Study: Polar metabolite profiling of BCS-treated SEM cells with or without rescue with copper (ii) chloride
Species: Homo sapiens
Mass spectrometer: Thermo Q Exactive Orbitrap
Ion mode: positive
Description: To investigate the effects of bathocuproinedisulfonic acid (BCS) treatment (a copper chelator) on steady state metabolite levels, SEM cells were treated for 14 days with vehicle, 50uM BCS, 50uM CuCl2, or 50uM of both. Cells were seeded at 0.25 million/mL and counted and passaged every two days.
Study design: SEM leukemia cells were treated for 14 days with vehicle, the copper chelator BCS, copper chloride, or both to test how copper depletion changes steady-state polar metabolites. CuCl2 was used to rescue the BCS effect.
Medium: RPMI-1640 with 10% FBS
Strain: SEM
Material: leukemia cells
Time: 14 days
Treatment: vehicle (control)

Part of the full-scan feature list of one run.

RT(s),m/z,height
1138,418.855,1.8e5
1138,440.837,1.6e5
1138,224.912,1.6e5
1138,692.779,1.2e5
1138,670.800,1.1e5
1138,608.801,1.1e5
1138,630.780,1.1e5
1138,524.820,1.1e5
1138,292.882,1.1e5
1138,586.819,1.1e5
1138,546.804,1.0e5
1138,190.050,1.0e5
1138,652.764,9.4e4
1138,502.838,9.3e4
1138,480.855,9.2e4
1138,252.997,8.3e4
1138,330.007,8.0e4
1138,330.876,7.6e4
1138,542.857,7.4e4
1138,732.799,7.3e4
1138,436.839,7.0e4
1139,478.793,2.8e5
1139,334.873,2.5e5
1139,584.756,1.7e5
1139,268.902,1.6e5
1139,269.099,1.5e5
1139,518.786,1.5e5
1139,456.812,1.1e5
1139,312.891,1.0e5
1139,186.918,7.8e4
1139,228.909,7.3e4
1139,235.169,6.9e4
1141,372.828,4.5e5
1141,412.821,3.7e5
1141,308.855,1.3e5
1141,600.731,1.1e5
1141,434.829,1.0e5
1141,196.938,9.6e4
1141,374.826,8.5e4
1141,144.922,7.8e4
1141,518.811,6.3e4
1142,428.794,2.8e5
1142,494.767,2.1e5
1142,268.864,1.7e5
1142,350.847,1.6e5
1142,154.044,1.4e5
1142,450.803,9.1e4
1142,616.702,8.9e4
1142,328.865,8.6e4
1142,390.800,7.8e4
1142,284.876,6.1e4
1142,512.804,6.0e4
1144,200.894,7.3e5
1144,322.831,7.0e5
1144,388.802,3.6e5
1144,444.769,1.8e5
1144,510.741,1.8e5
1144,80.954,1.3e5
1144,324.829,1.3e5
1144,156.945,1.0e5
1144,488.760,9.6e4
1144,612.756,7.8e4
1144,428.820,6.9e4
1144,193.134,5.8e4
1144,574.802,5.6e4
1145,404.776,2.6e5
1145,284.837,2.4e5
1145,366.820,1.5e5
1145,526.716,1.5e5
1145,202.892,1.1e5
1145,528.778,9.5e4
1145,406.774,9.1e4
1145,466.776,8.9e4
1145,504.734,8.6e4
1145,125.071,8.6e4
1145,344.839,8.4e4
1145,590.777,7.1e4
1145,750.665,6.6e4
1147,338.805,5.7e5
1147,382.794,1.8e5
1147,460.744,1.5e5
1147,542.690,1.2e5
1147,160.894,7.4e4
1147,566.731,7.3e4
1147,666.687,6.9e4
1147,212.912,6.8e4
1147,164.898,6.8e4
1147,244.883,6.1e4
1147,290.269,6.0e4
1147,384.792,5.7e4
1148,340.803,1.4e5
1148,444.794,9.3e4
1148,422.748,9.1e4
1148,766.639,6.4e4
1148,728.686,6.1e4
1148,604.689,6.0e4
1148,421.172,5.6e4
1150,216.868,7.3e5
1150,420.750,2.7e5
1150,644.705,1.2e5
1150,544.753,1.2e5
1150,482.751,1.1e5
1150,520.708,1.1e5
1150,606.752,9.6e4
1150,251.054,6.6e4
1150,620.659,5.9e4
1150,584.704,5.5e4
1150,866.595,5.4e4
1151,300.811,4.2e5
1151,138.919,2.2e5
1151,260.857,1.9e5
1151,218.866,1.7e5
1151,360.813,1.3e5
1151,558.661,1.2e5
1151,176.867,1.1e5
1151,744.661,1.0e5
1151,682.657,9.3e4
1151,782.614,9.2e4
1151,115.075,8.0e4
1151,720.615,5.8e4
1153,354.779,5.6e5
1153,436.724,2.4e5
1153,356.777,2.1e5
1153,560.723,1.8e5
1153,243.980,1.3e5
1153,476.717,1.2e5
1153,438.722,1.1e5
1153,582.706,8.4e4
1153,538.681,7.2e4
1153,478.715,7.2e4
1153,560.659,6.3e4
1153,250.843,6.1e4
1153,238.891,5.7e4
1153,736.590,5.7e4
1153,860.588,5.5e4
1154,232.842,4.1e5
1154,398.768,2.6e5
1154,460.769,1.5e5
1154,598.681,1.3e5
1154,760.630,1.2e5
1154,698.632,1.0e5
1154,278.829,9.6e4
1154,574.635,9.3e4
1154,198.923,8.0e4
1154,562.721,7.7e4
1154,462.767,6.9e4
1154,211.169,6.8e4
1154,784.612,6.5e4
1154,194.877,6.4e4
1154,228.885,6.1e4
1156,276.831,3.5e5
1156,180.871,2.4e5
1156,660.679,1.8e5
1156,476.743,1.7e5
1156,638.696,1.5e5
1156,492.691,1.0e5
1156,416.740,1.0e5
1156,400.766,9.3e4
1156,478.741,7.9e4
1156,217.107,7.3e4
1156,882.571,7.3e4
1156,898.546,6.9e4
1156,457.270,6.0e4
1156,722.645,5.9e4
1156,576.633,5.8e4
1156,680.651,5.4e4
1156,517.703,5.4e4
1157,316.784,3.9e5
1157,376.786,2.6e5
1157,234.840,1.3e5
1157,536.683,1.2e5
1157,176.883,9.5e4
1157,640.695,8.3e4
1157,318.782,5.8e4
1159,414.742,2.4e5
1159,372.750,1.6e5
1159,172.919,1.5e5
1159,622.722,1.4e5
1159,576.698,1.3e5
1159,452.698,1.3e5
1159,676.649,1.1e5
1159,378.784,1.1e5
1159,429.238,1.0e5
1159,338.830,8.8e4
1159,614.651,7.6e4
1159,624.720,7.6e4
1159,636.634,7.3e4
1159,578.696,7.1e4
1159,516.697,6.5e4
1159,776.605,6.1e4
1160,370.752,3.7e5
1160,498.725,1.4e5
1160,514.699,1.2e5
1160,428.020,1.0e5
1160,798.589,1.0e5
1160,254.865,9.3e4
1160,678.648,6.3e4
1160,494.689,6.2e4
1162,500.723,7.0e4
1162,454.696,6.2e4
